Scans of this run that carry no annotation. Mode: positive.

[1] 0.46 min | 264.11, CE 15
166.044 <100%> 132.089 <97%> 218.908 <94%> 246.098 <94%> 161.043 <90%> 164.938 <84%> 108.058 <81%> 174.087 <81%> 155.097 <77%> 165.966 <77%>

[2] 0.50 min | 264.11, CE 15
71.064 <100%> 246.107 <78%> 244.851 <59%> 224.894 <57%> 184.899 <48%> 133.919 <43%> 229.854 <43%> 180.955 <41%> 258.087 <40%> 235.893 <38%>

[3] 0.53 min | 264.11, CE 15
132.090 <100%> 211.951 <95%> 220.983 <89%> 84.972 <77%> 222.971 <52%> 244.899 <48%> 93.084 <44%> 116.957 <44%> 222.117 <42%> 55.066 <41%>

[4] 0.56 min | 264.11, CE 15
90.067 <100%> 188.917 <88%> 227.925 <69%> 186.942 <42%> 132.089 <35%> 131.129 <33%> 209.100 <29%> 179.115 <28%> 235.138 <28%> 63.035 <27%>

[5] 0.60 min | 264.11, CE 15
132.088 <100%> 226.855 <79%> 177.947 <61%> 190.944 <54%> 242.917 <49%> 188.917 <48%> 85.041 <46%> 150.068 <46%> 91.066 <43%> 114.971 <41%>

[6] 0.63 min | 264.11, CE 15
180.879 <100%> 144.076 <75%> 177.892 <75%> 82.955 <70%> 55.949 <66%> 198.025 <57%> 205.886 <55%> 72.055 <54%> 238.198 <52%> 206.950 <50%>

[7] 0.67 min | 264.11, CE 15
132.090 <100%> 162.937 <98%> 168.950 <83%> 188.935 <80%> 84.972 <78%> 129.000 <75%> 72.948 <65%> 162.845 <65%> 90.070 <64%> 133.087 <60%>

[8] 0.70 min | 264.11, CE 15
132.089 <100%> 191.040 <54%> 155.987 <50%> 165.882 <40%> 234.960 <40%> 98.074 <36%> 204.962 <32%> 202.876 <30%> 236.005 <29%> 90.066 <27%>

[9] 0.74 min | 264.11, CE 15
188.957 <100%> 225.207 <91%> 146.074 <76%> 252.284 <72%> 152.075 <70%> 185.102 <63%> 201.082 <61%> 132.114 <48%> 162.961 <48%> 136.920 <46%>

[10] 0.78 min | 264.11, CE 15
95.063 <100%> 95.098 <94%> 72.056 <91%> 254.877 <79%> 107.955 <76%> 201.920 <76%> 209.148 <76%> 211.925 <76%> 194.945 <74%> 175.987 <71%>

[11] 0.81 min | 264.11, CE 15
186.975 <100%> 84.056 <78%> 176.084 <65%> 132.089 <50%> 188.917 <49%> 242.898 <46%> 180.879 <40%> 210.775 <38%> 224.939 <37%> 147.008 <34%>

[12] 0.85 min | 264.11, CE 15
164.965 <100%> 136.889 <71%> 132.090 <65%> 208.949 <65%> 138.027 <60%> 199.070 <60%> 142.914 <43%> 193.908 <40%> 202.940 <38%> 225.042 <38%>

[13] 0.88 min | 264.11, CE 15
132.088 <100%> 105.017 <58%> 208.931 <55%> 197.010 <49%> 209.113 <49%> 134.977 <47%> 188.916 <41%> 164.991 <39%> 208.145 <38%> 90.071 <36%>

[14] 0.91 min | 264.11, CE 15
132.088 <100%> 200.102 <68%> 120.993 <52%> 77.051 <50%> 210.896 <50%> 249.920 <47%> 84.974 <42%> 193.201 <42%> 183.852 <39%> 184.967 <39%>

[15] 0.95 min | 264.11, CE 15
132.091 <100%> 246.106 <63%> 173.105 <47%> 179.094 <45%> 55.946 <44%> 162.065 <40%> 141.970 <38%> 140.996 <37%> 203.975 <34%> 158.083 <32%>

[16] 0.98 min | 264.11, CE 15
168.950 <100%> 132.088 <84%> 188.998 <64%> 161.084 <55%> 182.954 <53%> 163.916 <51%> 108.055 <49%> 108.080 <47%> 172.089 <47%> 90.068 <47%>

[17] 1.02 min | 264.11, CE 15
132.090 <100%> 132.077 <72%> 72.058 <62%> 130.894 <52%> 114.069 <39%> 110.068 <38%> 85.042 <37%> 125.085 <37%> 148.072 <35%> 222.997 <33%>

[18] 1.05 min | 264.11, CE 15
200.982 <100%> 132.079 <98%> 144.077 <77%> 137.083 <74%> 97.042 <71%> 110.074 <68%> 218.991 <62%> 182.973 <60%> 125.083 <59%> 167.091 <51%>

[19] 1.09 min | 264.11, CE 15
173.104 <100%> 218.993 <71%> 245.121 <68%> 246.105 <66%> 167.093 <65%> 138.067 <63%> 110.073 <62%> 95.073 <51%> 84.057 <46%> 155.092 <45%>

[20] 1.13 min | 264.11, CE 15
132.078 <100%> 246.105 <96%> 114.068 <65%> 228.096 <64%> 210.085 <63%> 144.078 <50%> 110.073 <38%> 174.087 <36%> 156.077 <33%> 126.068 <27%>

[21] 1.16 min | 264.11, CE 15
246.105 <100%> 132.078 <98%> 210.086 <72%> 228.095 <66%> 114.068 <59%> 144.078 <55%> 174.087 <35%> 110.073 <34%> 72.057 <32%> 156.077 <31%>

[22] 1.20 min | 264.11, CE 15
246.105 <100%> 132.078 <87%> 228.096 <66%> 210.086 <64%> 114.068 <53%> 144.078 <47%> 174.088 <31%> 110.073 <28%> 156.078 <28%> 72.057 <24%>

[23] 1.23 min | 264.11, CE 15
246.105 <100%> 132.078 <86%> 228.095 <70%> 210.086 <66%> 144.078 <59%> 114.068 <55%> 110.073 <28%> 72.057 <28%> 138.067 <25%> 156.077 <25%>

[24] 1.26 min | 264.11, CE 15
167.093 <100%> 185.103 <67%> 138.091 <46%> 137.084 <43%> 123.068 <38%> 246.105 <36%> 132.078 <25%> 210.086 <25%> 228.095 <24%> 245.121 <23%>

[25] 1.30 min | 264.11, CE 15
167.093 <100%> 185.103 <41%> 138.091 <38%> 137.083 <24%> 123.068 <23%> 245.121 <21%> 168.096 <20%> 139.098 <20%> 197.102 <17%> 151.098 <15%>

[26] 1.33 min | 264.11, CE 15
167.093 <100%> 185.103 <39%> 138.091 <36%> 137.083 <28%> 168.096 <25%> 245.121 <22%> 123.068 <19%> 139.098 <19%> 246.105 <19%> 197.103 <16%>

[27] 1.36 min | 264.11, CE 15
167.093 <100%> 246.104 <55%> 132.078 <52%> 185.103 <46%> 210.085 <41%> 228.095 <40%> 114.068 <35%> 138.091 <34%> 144.077 <31%> 137.083 <29%>

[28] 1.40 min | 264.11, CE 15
246.105 <100%> 132.078 <93%> 167.093 <85%> 228.095 <76%> 144.078 <69%> 210.086 <68%> 114.068 <65%> 185.102 <44%> 207.084 <39%> 138.091 <39%>

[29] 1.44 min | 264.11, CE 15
246.105 <100%> 228.095 <82%> 132.078 <79%> 210.086 <70%> 167.093 <69%> 144.078 <66%> 114.068 <61%> 185.103 <39%> 96.057 <34%> 138.091 <34%>

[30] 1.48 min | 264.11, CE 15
132.078 <100%> 246.104 <90%> 228.095 <78%> 167.093 <67%> 114.068 <65%> 210.086 <62%> 144.078 <59%> 185.102 <41%> 84.057 <37%> 110.073 <35%>

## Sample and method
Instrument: Waters SYNAPT G2-S
